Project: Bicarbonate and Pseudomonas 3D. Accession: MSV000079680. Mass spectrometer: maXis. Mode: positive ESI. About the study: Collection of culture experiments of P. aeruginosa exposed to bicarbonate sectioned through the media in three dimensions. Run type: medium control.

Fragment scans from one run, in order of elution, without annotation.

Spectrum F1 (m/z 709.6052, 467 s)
mz 137.1284 abund 50
mz 138.1382 abund 48
mz 167.0918 abund 58
mz 184.0705 abund 53
mz 185.0696 abund 48
mz 284.2790 abund 65
mz 296.9756 abund 61
mz 321.2372 abund 90
mz 327.1692 abund 53
mz 333.2844 abund 58
mz 336.2886 abund 72
mz 349.2343 abund 49
mz 363.2523 abund 53
mz 365.2455 abund 69
mz 366.2969 abund 1000
mz 367.3027 abund 460
mz 368.2980 abund 60
mz 407.3137 abund 59
mz 412.2282 abund 49
mz 427.2451 abund 61
mz 551.5012 abund 142
mz 552.5022 abund 125

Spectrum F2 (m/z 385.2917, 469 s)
mz 79.0538 abund 121
mz 109.0994 abund 115
mz 124.1083 abund 87
mz 133.0439 abund 88
mz 147.1200 abund 85
mz 173.0956 abund 85
mz 187.1521 abund 98
mz 194.1036 abund 81
mz 228.1815 abund 87
mz 249.2225 abund 109
mz 275.2062 abund 92
mz 321.2099 abund 95
mz 324.3254 abund 155
mz 324.3956 abund 102
mz 327.0790 abund 97
mz 327.3631 abund 119
mz 330.4019 abund 87
mz 341.1834 abund 98
mz 367.3877 abund 93
mz 368.1959 abund 92
mz 383.2727 abund 87
mz 385.2904 abund 1000

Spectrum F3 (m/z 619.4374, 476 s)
mz 164.9326 abund 95
mz 179.1255 abund 94
mz 264.2637 abund 99
mz 276.1005 abund 102
mz 280.1015 abund 95
mz 285.0307 abund 94
mz 287.1885 abund 90
mz 293.2091 abund 172
mz 301.1382 abund 94
mz 311.1649 abund 95
mz 315.1609 abund 102
mz 319.2217 abund 118
mz 321.2378 abund 382
mz 321.2788 abund 109
mz 322.2643 abund 97
mz 343.1209 abund 95
mz 350.2639 abund 130
mz 392.3219 abund 145
mz 456.3069 abund 99
mz 483.3008 abund 97
mz 604.6021 abund 92
mz 619.4373 abund 1000

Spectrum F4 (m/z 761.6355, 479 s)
mz 109.1035 abund 51
mz 125.0023 abund 49
mz 133.0828 abund 50
mz 133.1069 abund 52
mz 137.1004 abund 51
mz 177.1781 abund 51
mz 184.0722 abund 685
mz 184.1053 abund 76
mz 185.0777 abund 79
mz 186.0778 abund 84
mz 225.9918 abund 51
mz 236.7581 abund 50
mz 291.8390 abund 56
mz 361.2262 abund 68
mz 390.3243 abund 48
mz 392.0857 abund 62
mz 392.3121 abund 1000
mz 393.2583 abund 84
mz 393.3169 abund 326
mz 394.3219 abund 50
mz 422.3205 abund 54
mz 599.9386 abund 50

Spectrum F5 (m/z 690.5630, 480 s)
mz 121.0623 abund 111
mz 156.0468 abund 98
mz 175.1204 abund 96
mz 184.9910 abund 114
mz 212.1770 abund 100
mz 237.1803 abund 93
mz 245.1722 abund 91
mz 291.2383 abund 91
mz 321.2405 abund 181
mz 323.2473 abund 100
mz 342.1238 abund 104
mz 349.2139 abund 96
mz 374.7431 abund 91
mz 389.1981 abund 94
mz 390.2987 abund 131
mz 391.2523 abund 104
mz 392.3128 abund 1000
mz 393.3203 abund 346
mz 394.3275 abund 118
mz 537.4835 abund 191
mz 538.4938 abund 121
mz 548.3734 abund 97

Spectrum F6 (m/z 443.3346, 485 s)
mz 109.1099 abund 100
mz 127.0599 abund 93
mz 133.9696 abund 93
mz 140.9536 abund 92
mz 142.9453 abund 118
mz 153.0889 abund 121
mz 163.1101 abund 97
mz 176.0504 abund 86
mz 178.0818 abund 107
mz 224.0033 abund 116
mz 224.1075 abund 95
mz 225.0846 abund 99
mz 232.9354 abund 114
mz 269.1300 abund 85
mz 281.1474 abund 95
mz 291.1402 abund 99
mz 294.9923 abund 86
mz 307.1843 abund 95
mz 311.1372 abund 112
mz 334.9523 abund 88
mz 390.3366 abund 85
mz 443.3343 abund 1000

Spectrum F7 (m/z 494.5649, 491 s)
mz 132.1102 abund 145
mz 155.0331 abund 133
mz 158.9657 abund 147
mz 163.0999 abund 186
mz 166.0862 abund 173
mz 197.0531 abund 157
mz 221.1446 abund 135
mz 241.0041 abund 142
mz 255.2492 abund 152
mz 268.2600 abund 125
mz 269.9360 abund 128
mz 270.3183 abund 133
mz 298.9830 abund 183
mz 307.2017 abund 166
mz 334.8577 abund 142
mz 341.2534 abund 145
mz 349.2347 abund 152
mz 369.1274 abund 128
mz 375.0244 abund 157
mz 385.1230 abund 125
mz 448.2923 abund 147
mz 494.5671 abund 1000

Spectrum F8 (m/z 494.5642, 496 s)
mz 101.0722 abund 116
mz 105.0718 abund 107
mz 109.0764 abund 111
mz 145.0010 abund 98
mz 184.0701 abund 135
mz 191.0195 abund 95
mz 198.1844 abund 89
mz 245.0661 abund 98
mz 266.1928 abund 119
mz 283.2103 abund 116
mz 311.0559 abund 121
mz 337.1999 abund 93
mz 341.1719 abund 100
mz 357.1873 abund 89
mz 379.2505 abund 105
mz 413.3197 abund 400
mz 433.2723 abund 91
mz 441.7916 abund 89
mz 449.2556 abund 96
mz 491.3127 abund 95
mz 492.2997 abund 89
mz 494.5643 abund 1000

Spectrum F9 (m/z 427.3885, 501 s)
mz 83.0822 abund 131
mz 85.0249 abund 154
mz 85.0725 abund 131
mz 95.0846 abund 127
mz 99.0423 abund 171
mz 163.0744 abund 129
mz 163.1556 abund 149
mz 203.0525 abund 144
mz 205.0173 abund 141
mz 205.1198 abund 164
mz 219.1712 abund 144
mz 226.1024 abund 134
mz 238.1334 abund 161
mz 259.1158 abund 144
mz 293.1547 abund 174
mz 311.0458 abund 131
mz 312.2986 abund 151
mz 324.3258 abund 1000
mz 327.2228 abund 149
mz 337.2186 abund 164
mz 385.2726 abund 151
mz 400.4466 abund 131

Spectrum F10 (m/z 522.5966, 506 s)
mz 79.0556 abund 118
mz 89.0639 abund 154
mz 109.1036 abund 131
mz 126.0871 abund 120
mz 133.0807 abund 134
mz 141.0126 abund 147
mz 146.0612 abund 134
mz 151.0641 abund 176
mz 177.0910 abund 136
mz 198.0813 abund 136
mz 209.0919 abund 149
mz 213.0961 abund 136
mz 226.0309 abund 118
mz 247.1653 abund 138
mz 254.2784 abund 118
mz 264.2636 abund 156
mz 317.2573 abund 154
mz 351.2398 abund 136
mz 352.0263 abund 131
mz 470.3323 abund 122
mz 507.4555 abund 149
mz 522.5981 abund 1000

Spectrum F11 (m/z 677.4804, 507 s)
mz 83.0859 abund 152
mz 106.0462 abund 129
mz 165.0273 abund 148
mz 184.0758 abund 133
mz 194.0677 abund 127
mz 195.1436 abund 148
mz 285.2383 abund 133
mz 315.1859 abund 129
mz 335.2469 abund 127
mz 347.2514 abund 154
mz 349.2750 abund 383
mz 350.2745 abund 165
mz 351.2499 abund 1000
mz 360.2148 abund 127
mz 373.2788 abund 133
mz 378.3321 abund 171
mz 393.2638 abund 125
mz 437.2170 abund 133
mz 509.4558 abund 230
mz 523.4713 abund 408
mz 633.1832 abund 144
mz 677.4788 abund 860

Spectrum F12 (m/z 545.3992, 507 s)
mz 152.9561 abund 147
mz 160.9946 abund 129
mz 174.0988 abund 115
mz 205.0801 abund 104
mz 265.1080 abund 117
mz 275.1866 abund 124
mz 278.1888 abund 151
mz 291.2318 abund 97
mz 301.1374 abund 97
mz 307.2156 abund 122
mz 307.2644 abund 147
mz 314.0365 abund 104
mz 317.9303 abund 135
mz 320.2668 abund 99
mz 321.2415 abund 144
mz 335.2688 abund 124
mz 340.0207 abund 117
mz 371.2462 abund 104
mz 374.2087 abund 111
mz 449.2523 abund 117
mz 502.4973 abund 131
mz 545.3989 abund 1000

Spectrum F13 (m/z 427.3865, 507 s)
mz 82.0671 abund 126
mz 114.0884 abund 130
mz 117.0673 abund 115
mz 132.1010 abund 113
mz 134.0662 abund 159
mz 157.1066 abund 128
mz 187.1196 abund 119
mz 199.0258 abund 135
mz 213.0347 abund 115
mz 243.9135 abund 163
mz 249.2604 abund 117
mz 264.2704 abund 117
mz 291.0757 abund 121
mz 293.2094 abund 115
mz 312.2939 abund 115
mz 315.1118 abund 119
mz 324.3258 abund 1000
mz 325.3299 abund 210
mz 369.3124 abund 124
mz 379.3365 abund 130
mz 424.4928 abund 115
mz 425.4557 abund 141

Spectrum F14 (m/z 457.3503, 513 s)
mz 107.0476 abund 152
mz 123.1117 abund 119
mz 137.0983 abund 138
mz 150.0983 abund 147
mz 174.0648 abund 156
mz 175.9950 abund 115
mz 176.0214 abund 115
mz 184.0667 abund 164
mz 198.0954 abund 126
mz 208.1288 abund 110
mz 209.1279 abund 124
mz 221.2215 abund 173
mz 255.0208 abund 140
mz 260.1057 abund 154
mz 261.1294 abund 117
mz 311.2951 abund 115
mz 321.3243 abund 159
mz 352.2689 abund 143
mz 413.3376 abund 124
mz 455.2679 abund 140
mz 455.3061 abund 119
mz 457.3470 abund 1000

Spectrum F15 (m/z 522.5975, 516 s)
mz 93.0717 abund 138
mz 105.0311 abund 120
mz 120.0866 abund 120
mz 120.9879 abund 118
mz 125.0666 abund 127
mz 136.9421 abund 133
mz 152.1530 abund 155
mz 184.0701 abund 144
mz 192.0897 abund 186
mz 193.0939 abund 148
mz 201.0434 abund 120
mz 208.0939 abund 157
mz 208.1254 abund 157
mz 216.9754 abund 118
mz 225.1557 abund 142
mz 252.2755 abund 120
mz 299.1647 abund 142
mz 341.3005 abund 135
mz 421.2914 abund 120
mz 481.2968 abund 164
mz 501.3698 abund 135
mz 522.5957 abund 1000

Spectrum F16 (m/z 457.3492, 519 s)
mz 101.0685 abund 116
mz 109.1016 abund 109
mz 114.0948 abund 93
mz 123.1161 abund 131
mz 124.9380 abund 114
mz 132.0760 abund 107
mz 132.0988 abund 123
mz 140.0795 abund 103
mz 145.0971 abund 134
mz 153.1283 abund 102
mz 165.0172 abund 98
mz 175.0812 abund 102
mz 175.1522 abund 105
mz 184.0813 abund 169
mz 191.1849 abund 91
mz 216.9495 abund 98
mz 314.2975 abund 98
mz 319.2682 abund 105
mz 325.3096 abund 111
mz 389.2144 abund 96
mz 448.4314 abund 136
mz 457.3507 abund 1000

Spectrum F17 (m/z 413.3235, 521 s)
mz 61.0809 abund 102
mz 93.0756 abund 103
mz 109.1056 abund 102
mz 123.0807 abund 100
mz 139.0719 abund 89
mz 151.1691 abund 106
mz 161.1333 abund 121
mz 166.0835 abund 87
mz 169.0011 abund 94
mz 185.0587 abund 89
mz 189.0304 abund 140
mz 214.1273 abund 98
mz 251.1310 abund 94
mz 297.0954 abund 111
mz 297.2839 abund 103
mz 298.1516 abund 105
mz 311.1580 abund 92
mz 319.2926 abund 86
mz 328.0684 abund 95
mz 378.3265 abund 103
mz 410.4693 abund 122
mz 413.3195 abund 1000

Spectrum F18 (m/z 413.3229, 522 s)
mz 91.0558 abund 118
mz 95.0885 abund 170
mz 107.0886 abund 130
mz 114.1032 abund 110
mz 132.9911 abund 102
mz 152.0747 abund 108
mz 184.0717 abund 363
mz 192.9201 abund 108
mz 208.0912 abund 112
mz 213.1888 abund 138
mz 214.0982 abund 98
mz 236.0094 abund 130
mz 257.0274 abund 98
mz 261.1676 abund 116
mz 264.2636 abund 116
mz 265.2762 abund 100
mz 316.7333 abund 164
mz 357.2667 abund 104
mz 365.0711 abund 116
mz 367.2697 abund 118
mz 395.2528 abund 114
mz 413.3228 abund 1000

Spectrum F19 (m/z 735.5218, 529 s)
mz 59.0093 abund 74
mz 91.0578 abund 54
mz 109.1036 abund 61
mz 130.1072 abund 65
mz 184.0735 abund 638
mz 185.0755 abund 107
mz 211.0697 abund 67
mz 264.2599 abund 61
mz 265.1566 abund 53
mz 313.2621 abund 66
mz 335.1305 abund 61
mz 356.0806 abund 61
mz 377.2675 abund 54
mz 393.2205 abund 58
mz 421.2309 abund 59
mz 430.2045 abund 64
mz 581.2355 abund 94
mz 592.4116 abund 57
mz 594.5374 abund 69
mz 599.5170 abund 86
mz 732.5405 abund 56
mz 735.5229 abund 1000

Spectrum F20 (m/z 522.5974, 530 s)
mz 113.1329 abund 71
mz 124.0862 abund 80
mz 172.1138 abund 87
mz 184.0704 abund 125
mz 185.0128 abund 101
mz 236.1470 abund 78
mz 237.1102 abund 73
mz 269.1104 abund 71
mz 270.2856 abund 83
mz 270.3137 abund 86
mz 271.3177 abund 98
mz 280.2049 abund 72
mz 293.8019 abund 78
mz 298.1518 abund 77
mz 299.3405 abund 82
mz 325.2950 abund 70
mz 333.2736 abund 82
mz 361.2493 abund 81
mz 433.6581 abund 78
mz 480.5062 abund 96
mz 485.1998 abund 73
mz 522.5965 abund 1000

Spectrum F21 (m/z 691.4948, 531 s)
mz 107.0886 abund 57
mz 134.0938 abund 46
mz 177.1069 abund 44
mz 179.1150 abund 56
mz 184.0750 abund 259
mz 220.1878 abund 52
mz 271.0606 abund 43
mz 309.2082 abund 52
mz 347.3279 abund 56
mz 349.2234 abund 43
mz 359.2383 abund 53
mz 359.2873 abund 48
mz 363.2878 abund 44
mz 389.2916 abund 45
mz 391.2730 abund 44
mz 421.2446 abund 50
mz 523.4780 abund 60
mz 537.4896 abund 185
mz 538.4844 abund 141
mz 548.5461 abund 72
mz 576.2955 abund 53
mz 691.4951 abund 1000

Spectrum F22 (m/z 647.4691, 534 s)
mz 80.0536 abund 97
mz 150.1028 abund 90
mz 171.9987 abund 97
mz 222.1403 abund 93
mz 243.1159 abund 83
mz 253.2709 abund 81
mz 264.2681 abund 111
mz 319.2529 abund 90
mz 329.1995 abund 94
mz 333.2693 abund 114
mz 336.2917 abund 79
mz 348.2503 abund 80
mz 359.2060 abund 80
mz 363.2842 abund 79
mz 366.2604 abund 81
mz 375.2932 abund 115
mz 378.2680 abund 104
mz 389.2944 abund 126
mz 406.2947 abund 90
mz 583.7147 abund 83
mz 600.3520 abund 81
mz 647.4670 abund 1000

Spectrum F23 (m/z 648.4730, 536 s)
mz 95.0826 abund 135
mz 99.0837 abund 174
mz 122.1056 abund 156
mz 169.0681 abund 138
mz 252.2685 abund 268
mz 264.2679 abund 309
mz 265.2690 abund 151
mz 281.1369 abund 184
mz 284.2651 abund 148
mz 284.2919 abund 171
mz 294.7733 abund 140
mz 307.2221 abund 174
mz 319.2603 abund 253
mz 320.1808 abund 140
mz 337.1014 abund 151
mz 337.2036 abund 138
mz 369.2719 abund 156
mz 379.2752 abund 161
mz 405.3097 abund 158
mz 431.1030 abund 151
mz 511.1645 abund 151
mz 648.4678 abund 1000

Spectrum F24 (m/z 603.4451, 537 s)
mz 46.9300 abund 74
mz 124.0906 abund 89
mz 184.0709 abund 119
mz 217.0694 abund 87
mz 265.1694 abund 70
mz 265.2601 abund 83
mz 278.9219 abund 76
mz 285.2013 abund 98
mz 292.2332 abund 89
mz 294.1597 abund 103
mz 319.1329 abund 85
mz 319.1897 abund 70
mz 319.2654 abund 85
mz 333.2735 abund 90
mz 344.2783 abund 73
mz 349.2322 abund 87
mz 372.2501 abund 91
mz 430.2868 abund 74
mz 455.3353 abund 118
mz 559.2778 abund 77
mz 601.4567 abund 122
mz 603.4432 abund 1000

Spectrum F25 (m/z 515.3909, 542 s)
mz 89.0600 abund 108
mz 118.0931 abund 75
mz 137.0841 abund 75
mz 147.1151 abund 77
mz 175.0940 abund 109
mz 184.0810 abund 103
mz 186.9753 abund 79
mz 202.0961 abund 108
mz 217.0662 abund 95
mz 265.1530 abund 95
mz 302.3777 abund 80
mz 318.9835 abund 87
mz 333.2006 abund 100
mz 351.2766 abund 80
mz 361.3243 abund 96
mz 399.7585 abund 104
mz 405.2779 abund 88
mz 415.3681 abund 83
mz 427.3638 abund 100
mz 449.0537 abund 83
mz 451.2214 abund 80
mz 515.3887 abund 1000

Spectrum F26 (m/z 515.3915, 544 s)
mz 153.0468 abund 109
mz 157.0465 abund 109
mz 175.0966 abund 109
mz 191.1349 abund 105
mz 198.0781 abund 123
mz 219.1416 abund 100
mz 233.0411 abund 111
mz 258.0479 abund 104
mz 259.2531 abund 95
mz 263.1628 abund 127
mz 275.2587 abund 102
mz 277.1053 abund 96
mz 281.1535 abund 98
mz 336.3755 abund 129
mz 357.2850 abund 95
mz 383.0693 abund 100
mz 383.2872 abund 121
mz 419.3394 abund 111
mz 511.5825 abund 127
mz 513.3104 abund 95
mz 513.3850 abund 130
mz 515.3924 abund 1000

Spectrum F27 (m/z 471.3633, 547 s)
mz 81.0689 abund 112
mz 83.0876 abund 134
mz 95.0827 abund 102
mz 111.0787 abund 106
mz 123.1204 abund 98
mz 125.0779 abund 116
mz 125.0979 abund 114
mz 136.0644 abund 112
mz 146.0707 abund 110
mz 165.1344 abund 104
mz 166.1270 abund 96
mz 173.0747 abund 98
mz 175.1494 abund 140
mz 193.0112 abund 126
mz 204.1445 abund 132
mz 245.0789 abund 102
mz 271.1619 abund 110
mz 291.2689 abund 132
mz 337.1785 abund 102
mz 353.2055 abund 116
mz 433.3723 abund 344
mz 471.3643 abund 1000

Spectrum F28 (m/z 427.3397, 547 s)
mz 96.0894 abund 96
mz 97.0994 abund 87
mz 104.0699 abund 90
mz 114.1181 abund 95
mz 120.0780 abund 102
mz 122.1013 abund 92
mz 148.1199 abund 98
mz 156.0742 abund 87
mz 175.1494 abund 93
mz 179.1841 abund 125
mz 180.0820 abund 141
mz 249.0751 abund 105
mz 311.2890 abund 210
mz 312.1055 abund 90
mz 313.2830 abund 93
mz 315.1999 abund 105
mz 324.3229 abund 408
mz 325.3291 abund 132
mz 339.3574 abund 86
mz 346.3208 abund 114
mz 382.3698 abund 99
mz 427.3410 abund 1000

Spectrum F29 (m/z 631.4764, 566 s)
mz 101.0685 abund 124
mz 118.1517 abund 160
mz 166.1170 abund 108
mz 184.0706 abund 133
mz 219.1215 abund 105
mz 269.1432 abund 135
mz 283.2044 abund 139
mz 305.1151 abund 120
mz 305.2574 abund 116
mz 306.2167 abund 131
mz 332.2694 abund 118
mz 349.2705 abund 146
mz 361.2684 abund 120
mz 371.1736 abund 143
mz 372.2083 abund 152
mz 435.2950 abund 124
mz 455.2510 abund 105
mz 465.2080 abund 127
mz 465.3238 abund 112
mz 567.3031 abund 148
mz 628.5704 abund 131
mz 631.4766 abund 1000

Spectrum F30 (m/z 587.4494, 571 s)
mz 101.0743 abund 106
mz 149.0914 abund 125
mz 166.1039 abund 112
mz 167.1045 abund 127
mz 177.0961 abund 127
mz 181.1210 abund 106
mz 190.0703 abund 104
mz 252.1588 abund 106
mz 253.1540 abund 117
mz 274.1157 abund 121
mz 305.1874 abund 127
mz 313.1526 abund 110
mz 321.1492 abund 112
mz 341.2713 abund 116
mz 371.1384 abund 131
mz 415.4005 abund 114
mz 469.2890 abund 104
mz 488.8005 abund 157
mz 499.3647 abund 117
mz 585.3970 abund 121
mz 585.4802 abund 108
mz 587.4438 abund 1000

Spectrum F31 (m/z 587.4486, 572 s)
mz 162.9020 abund 85
mz 165.1116 abund 80
mz 184.0759 abund 99
mz 196.1279 abund 79
mz 199.1655 abund 83
mz 245.1445 abund 76
mz 247.1622 abund 105
mz 251.1690 abund 77
mz 266.2713 abund 79
mz 286.2969 abund 83
mz 298.2411 abund 79
mz 307.2262 abund 99
mz 329.1281 abund 88
mz 372.2887 abund 77
mz 385.2636 abund 79
mz 430.2664 abund 88
mz 430.3489 abund 82
mz 477.4809 abund 96
mz 517.2913 abund 77
mz 584.4509 abund 80
mz 585.4221 abund 87
mz 587.4476 abund 1000

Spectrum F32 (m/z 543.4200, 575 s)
mz 72.0191 abund 119
mz 95.0827 abund 132
mz 98.0714 abund 128
mz 130.0074 abund 119
mz 166.0934 abund 115
mz 175.1704 abund 134
mz 177.1359 abund 123
mz 220.1493 abund 121
mz 223.1709 abund 138
mz 264.2767 abund 162
mz 265.1855 abund 115
mz 279.1576 abund 136
mz 281.2172 abund 119
mz 287.1583 abund 132
mz 288.1393 abund 115
mz 296.1642 abund 172
mz 301.1451 abund 202
mz 319.2677 abund 115
mz 383.4160 abund 117
mz 461.3952 abund 119
mz 499.3738 abund 138
mz 543.4217 abund 1000

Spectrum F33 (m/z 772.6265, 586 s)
mz 123.1203 abund 151
mz 130.0957 abund 134
mz 147.1127 abund 132
mz 184.0724 abund 1000
mz 184.1125 abund 151
mz 185.0754 abund 214
mz 227.0598 abund 130
mz 228.2054 abund 170
mz 253.2660 abund 146
mz 264.2653 abund 639
mz 264.3218 abund 121
mz 265.2680 abund 180
mz 335.3156 abund 130
mz 367.2008 abund 130
mz 407.2812 abund 134
mz 562.5538 abund 147
mz 574.5544 abund 327
mz 575.5624 abund 138
mz 592.5638 abund 314
mz 627.5275 abund 182
mz 629.5455 abund 142
mz 748.4924 abund 134

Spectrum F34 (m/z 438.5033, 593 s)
mz 93.0698 abund 100
mz 101.0703 abund 82
mz 109.1015 abund 85
mz 110.9928 abund 97
mz 139.0765 abund 83
mz 145.1028 abund 96
mz 149.0527 abund 82
mz 173.0616 abund 124
mz 192.1450 abund 88
mz 193.1907 abund 93
mz 203.8549 abund 83
mz 212.7797 abund 93
mz 213.1598 abund 82
mz 229.0741 abund 82
mz 243.1812 abund 83
mz 270.3115 abund 97
mz 285.2012 abund 95
mz 378.3472 abund 85
mz 418.3837 abund 82
mz 419.7835 abund 82
mz 424.3777 abund 82
mz 438.5046 abund 1000

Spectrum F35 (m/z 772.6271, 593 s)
mz 82.8993 abund 94
mz 117.0715 abund 91
mz 160.9920 abund 76
mz 184.0734 abund 1000
mz 185.0782 abund 101
mz 222.1890 abund 77
mz 264.2688 abund 497
mz 265.2709 abund 98
mz 282.2791 abund 139
mz 362.2357 abund 94
mz 574.5594 abund 136
mz 592.5644 abund 82
mz 627.5313 abund 159
mz 628.5486 abund 77
mz 629.4269 abund 74
mz 629.5411 abund 79
mz 631.4382 abund 76
mz 633.5266 abund 82
mz 634.6040 abund 77
mz 634.6841 abund 77
mz 755.6201 abund 87
mz 756.5562 abund 128

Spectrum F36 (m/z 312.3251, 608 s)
mz 116.1046 abund 75
mz 124.0904 abund 81
mz 126.0556 abund 106
mz 148.0858 abund 109
mz 163.1479 abund 81
mz 172.0874 abund 126
mz 183.0736 abund 75
mz 185.1017 abund 66
mz 188.0667 abund 75
mz 189.0958 abund 97
mz 211.0896 abund 81
mz 212.2319 abund 54
mz 214.1183 abund 57
mz 230.1410 abund 75
mz 239.8201 abund 95
mz 240.0973 abund 66
mz 253.0749 abund 95
mz 254.1358 abund 72
mz 263.1015 abund 63
mz 268.2668 abund 84
mz 287.2018 abund 81
mz 312.3236 abund 1000

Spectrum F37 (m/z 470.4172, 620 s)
mz 86.0951 abund 109
mz 101.0725 abund 106
mz 110.0651 abund 132
mz 122.1059 abund 108
mz 144.0742 abund 106
mz 172.1163 abund 166
mz 185.1429 abund 115
mz 226.2254 abund 111
mz 227.2030 abund 132
mz 254.2482 abund 1000
mz 255.2516 abund 250
mz 267.0895 abund 102
mz 267.2747 abund 108
mz 270.2425 abund 481
mz 285.2907 abund 219
mz 296.1955 abund 113
mz 307.2230 abund 123
mz 312.2921 abund 108
mz 380.3209 abund 104
mz 422.3969 abund 104
mz 467.5404 abund 178
mz 467.5736 abund 166

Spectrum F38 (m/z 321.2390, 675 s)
mz 96.0794 abund 594
mz 107.0863 abund 564
mz 111.0659 abund 555
mz 115.0754 abund 544
mz 124.0837 abund 505
mz 125.0888 abund 723
mz 133.1010 abund 762
mz 148.0882 abund 574
mz 150.0929 abund 752
mz 155.0302 abund 614
mz 158.0744 abund 1000
mz 166.1190 abund 564
mz 175.0175 abund 772
mz 177.1409 abund 604
mz 181.1903 abund 555
mz 195.1181 abund 515
mz 237.2198 abund 544
mz 249.1280 abund 772
mz 261.1318 abund 842
mz 282.3077 abund 564
mz 319.1682 abund 802
mz 319.2983 abund 515

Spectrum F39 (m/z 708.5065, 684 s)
mz 101.0700 abund 100
mz 161.0823 abund 88
mz 273.2205 abund 120
mz 275.1460 abund 100
mz 425.1302 abund 97
mz 495.2607 abund 355
mz 537.4738 abund 88
mz 551.3277 abund 614
mz 552.3380 abund 106
mz 552.3980 abund 115
mz 553.3238 abund 92
mz 558.4816 abund 100
mz 575.3204 abund 94
mz 587.5135 abund 111
mz 607.3139 abund 120
mz 607.3885 abund 1000
mz 608.3849 abund 417
mz 609.3934 abund 120
mz 663.4515 abund 754
mz 664.4561 abund 203
mz 665.4691 abund 149
mz 706.4771 abund 123

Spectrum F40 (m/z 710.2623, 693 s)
mz 333.0675 abund 51
mz 417.1247 abund 62
mz 495.2652 abund 89
mz 551.3291 abund 216
mz 552.3350 abund 122
mz 591.4043 abund 51
mz 607.3904 abund 167
mz 608.3932 abund 177
mz 611.1692 abund 62
mz 651.2018 abund 91
mz 663.4514 abund 211
mz 664.4532 abund 135
mz 667.2357 abund 1000
mz 667.7376 abund 101
mz 668.2393 abund 331
mz 669.2318 abund 621
mz 670.2369 abund 195
mz 671.2284 abund 62
mz 685.2488 abund 114
mz 686.2636 abund 51
mz 687.2374 abund 86
mz 708.2640 abund 130

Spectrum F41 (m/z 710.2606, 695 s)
mz 383.0687 abund 65
mz 415.1120 abund 83
mz 435.1152 abund 86
mz 495.2631 abund 155
mz 523.4606 abund 59
mz 537.4843 abund 76
mz 551.3223 abund 105
mz 552.3264 abund 101
mz 607.3867 abund 190
mz 651.2027 abund 65
mz 663.4543 abund 333
mz 664.4566 abund 74
mz 667.2366 abund 1000
mz 668.2378 abund 324
mz 669.2341 abund 537
mz 670.2325 abund 159
mz 671.2216 abund 73
mz 672.2169 abund 55
mz 708.1436 abund 58
mz 708.2636 abund 94
mz 708.4980 abund 75
mz 710.2531 abund 60

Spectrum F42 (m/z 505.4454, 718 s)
mz 107.0473 abund 733
mz 112.8917 abund 760
mz 116.0605 abund 813
mz 132.9863 abund 1000
mz 149.0209 abund 747
mz 163.0335 abund 893
mz 177.0086 abund 680
mz 187.1491 abund 867
mz 191.1074 abund 773
mz 198.9350 abund 813
mz 205.1280 abund 707
mz 213.0144 abund 667
mz 237.0668 abund 640
mz 245.2279 abund 693
mz 251.1306 abund 840
mz 253.1570 abund 747
mz 256.3041 abund 813
mz 365.2187 abund 640
mz 392.2977 abund 627
mz 457.4110 abund 880
mz 459.4027 abund 653
mz 503.4405 abund 680

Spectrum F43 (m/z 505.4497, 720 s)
mz 73.9022 abund 472
mz 101.0725 abund 465
mz 133.1014 abund 1000
mz 143.9788 abund 433
mz 151.0975 abund 622
mz 166.1068 abund 496
mz 173.1325 abund 472
mz 219.1364 abund 512
mz 232.0597 abund 425
mz 239.1472 abund 457
mz 255.0527 abund 417
mz 255.9455 abund 599
mz 295.0335 abund 457
mz 304.1681 abund 472
mz 333.3502 abund 504
mz 365.2404 abund 472
mz 387.2696 abund 527
mz 413.2086 abund 512
mz 439.4273 abund 441
mz 503.3226 abund 701
mz 503.3903 abund 433
mz 503.4709 abund 425

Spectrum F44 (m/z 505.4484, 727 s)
mz 95.0857 abund 782
mz 101.0730 abund 703
mz 109.0745 abund 594
mz 109.1059 abund 555
mz 163.0008 abund 664
mz 176.0660 abund 624
mz 176.1240 abund 634
mz 193.0084 abund 555
mz 193.1244 abund 664
mz 211.1735 abund 891
mz 219.0623 abund 594
mz 232.9837 abund 564
mz 271.0768 abund 673
mz 287.1683 abund 653
mz 295.1490 abund 673
mz 371.1769 abund 772
mz 443.4022 abund 594
mz 458.3984 abund 584
mz 462.2794 abund 594
mz 476.1782 abund 604
mz 489.4645 abund 1000
mz 503.4039 abund 772

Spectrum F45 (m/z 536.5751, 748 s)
mz 109.0972 abund 68
mz 128.1104 abund 70
mz 133.0873 abund 76
mz 158.1470 abund 56
mz 195.0683 abund 64
mz 215.0706 abund 57
mz 242.1159 abund 59
mz 284.2943 abund 178
mz 304.1395 abund 68
mz 318.7846 abund 59
mz 341.2087 abund 77
mz 370.1816 abund 60
mz 371.3490 abund 59
mz 381.7982 abund 59
mz 399.2935 abund 64
mz 434.3738 abund 57
mz 486.4739 abund 56
mz 491.3394 abund 56
mz 492.5430 abund 93
mz 521.5312 abund 63
mz 533.6202 abund 56
mz 536.5756 abund 1000

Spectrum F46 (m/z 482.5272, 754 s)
mz 85.0303 abund 54
mz 113.1115 abund 63
mz 182.1093 abund 58
mz 216.9987 abund 64
mz 220.9993 abund 56
mz 221.0466 abund 56
mz 226.2513 abund 154
mz 228.2563 abund 67
mz 233.2232 abund 53
mz 254.2462 abund 63
mz 254.2851 abund 70
mz 255.2900 abund 56
mz 258.2805 abund 62
mz 292.9740 abund 58
mz 321.1276 abund 72
mz 377.4411 abund 58
mz 400.3348 abund 53
mz 461.4459 abund 69
mz 464.5206 abund 173
mz 465.5178 abund 127
mz 480.5480 abund 233
mz 482.5280 abund 1000

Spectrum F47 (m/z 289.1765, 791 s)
mz 83.0574 abund 147
mz 84.0488 abund 107
mz 98.1047 abund 103
mz 119.8971 abund 101
mz 121.9649 abund 90
mz 124.0863 abund 1000
mz 125.0700 abund 160
mz 125.0897 abund 105
mz 133.0757 abund 98
mz 148.0880 abund 270
mz 160.0800 abund 90
mz 161.0977 abund 108
mz 165.1108 abund 149
mz 166.0973 abund 480
mz 169.0861 abund 90
mz 172.0925 abund 94
mz 177.1213 abund 150
mz 190.0968 abund 287
mz 203.1497 abund 105
mz 215.0937 abund 91
mz 231.1196 abund 149
mz 287.2501 abund 122

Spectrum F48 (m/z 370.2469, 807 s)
mz 121.0973 abund 94
mz 124.0869 abund 1000
mz 125.0945 abund 168
mz 125.9061 abund 95
mz 148.0859 abund 94
mz 160.9263 abund 106
mz 166.0987 abund 95
mz 188.9920 abund 89
mz 189.1105 abund 173
mz 192.9144 abund 92
mz 210.9308 abund 89
mz 218.0601 abund 117
mz 231.8260 abund 82
mz 231.8562 abund 89
mz 239.8571 abund 86
mz 268.2603 abund 102
mz 300.8793 abund 86
mz 304.7881 abund 81
mz 304.8992 abund 85
mz 317.2037 abund 82
mz 323.8978 abund 89
mz 324.3364 abund 99

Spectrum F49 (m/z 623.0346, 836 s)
mz 167.9406 abund 762
mz 206.0288 abund 467
mz 270.9916 abund 667
mz 312.9838 abund 514
mz 331.9521 abund 876
mz 376.8392 abund 743
mz 385.8211 abund 562
mz 389.7432 abund 524
mz 403.8705 abund 590
mz 426.7970 abund 476
mz 448.8202 abund 629
mz 469.2416 abund 609
mz 477.9864 abund 752
mz 484.2057 abund 505
mz 506.6939 abund 905
mz 509.1892 abund 705
mz 511.7176 abund 619
mz 512.9234 abund 724
mz 540.0045 abund 1000
mz 544.7393 abund 533
mz 546.2713 abund 685
mz 558.0020 abund 495
